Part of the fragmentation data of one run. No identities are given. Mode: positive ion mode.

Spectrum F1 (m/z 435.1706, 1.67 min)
161.096 (48), 165.030 (113), 183.041 (109), 225.044 (121), 225.070 (67), 227.128 (99), 229.001 (150), 335.298 (69), 353.273 (71), 366.261 (86), 367.196 (512), 367.253 (99), 370.277 (57), 370.297 (62), 431.210 (999), 431.299 (69), 431.324 (118), 435.169 (412)

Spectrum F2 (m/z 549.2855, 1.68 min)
59.062 (121), 119.085 (25), 184.072 (649), 435.178 (38), 437.194 (52), 492.345 (39), 504.341 (41), 510.356 (999), 522.358 (845), 549.281 (479)

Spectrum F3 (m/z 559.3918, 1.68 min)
133.085 (33), 177.111 (48), 327.200 (31), 371.228 (339), 510.358 (107), 522.355 (91), 539.418 (81), 549.286 (92), 556.444 (999), 559.395 (23)

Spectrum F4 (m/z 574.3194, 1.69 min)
119.085 (143), 149.023 (57), 205.087 (48), 279.159 (136), 289.141 (27), 371.228 (256), 421.201 (32), 423.223 (42), 510.339 (29), 510.360 (61), 522.360 (101), 539.277 (31), 539.410 (60), 549.280 (81), 556.445 (999), 557.293 (199), 559.382 (36), 574.316 (78)

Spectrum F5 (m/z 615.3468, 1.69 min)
59.062 (116), 149.023 (116), 205.087 (75), 271.136 (30), 279.158 (187), 371.230 (218), 411.310 (25), 421.205 (64), 423.219 (61), 510.360 (110), 522.352 (85), 539.417 (125), 549.291 (96), 556.439 (999), 557.292 (248), 559.395 (25), 574.323 (139), 615.348 (434)

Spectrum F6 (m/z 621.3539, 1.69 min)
205.086 (65), 279.159 (149), 371.231 (202), 421.218 (60), 423.223 (108), 510.353 (120), 522.359 (97), 539.416 (88), 549.298 (58), 556.441 (999), 557.294 (337), 559.412 (47), 559.444 (51), 574.282 (46), 574.314 (81), 574.339 (55), 615.346 (884), 615.462 (48)

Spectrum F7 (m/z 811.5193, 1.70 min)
133.085 (31), 177.112 (27), 503.309 (204), 556.442 (29), 615.344 (34), 621.392 (22), 702.538 (999), 811.521 (162)

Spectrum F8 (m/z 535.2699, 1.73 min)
59.063 (349), 184.072 (36), 327.202 (304), 435.167 (87), 477.216 (77), 495.393 (141), 496.350 (71), 512.357 (92), 512.416 (999), 515.172 (284), 515.319 (21), 515.417 (32), 535.270 (674)

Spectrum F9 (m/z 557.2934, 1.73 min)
119.086 (46), 133.085 (27), 143.117 (24), 177.113 (35), 219.175 (44), 327.203 (236), 435.179 (98), 477.230 (35), 495.389 (97), 496.338 (63), 512.360 (111), 512.414 (929), 515.173 (273), 515.440 (22), 535.268 (999), 535.350 (127), 540.402 (24), 557.297 (84)

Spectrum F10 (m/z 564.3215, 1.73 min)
88.113 (239), 119.085 (144), 133.065 (79), 279.130 (81), 327.203 (247), 413.197 (145), 435.175 (83), 495.395 (123), 512.351 (90), 512.414 (868), 515.174 (270), 535.270 (999), 535.340 (106), 547.272 (187), 557.304 (163), 557.360 (95), 557.447 (458), 564.324 (372)

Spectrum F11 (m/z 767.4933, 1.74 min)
459.280 (230), 658.510 (999), 751.520 (290), 767.491 (482)

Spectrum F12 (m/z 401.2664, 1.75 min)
59.064 (21), 205.122 (24), 283.264 (246), 372.348 (221), 385.240 (30), 385.294 (999), 385.366 (24), 401.266 (345)

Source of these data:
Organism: Mus musculus
This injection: genotype: wild type; time: 1 year old; material: retinal tissue
Dataset: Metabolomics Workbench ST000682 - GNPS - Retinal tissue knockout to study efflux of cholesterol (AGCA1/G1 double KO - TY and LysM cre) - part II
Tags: Metabolomics Workbench, ST000682, MS analysis
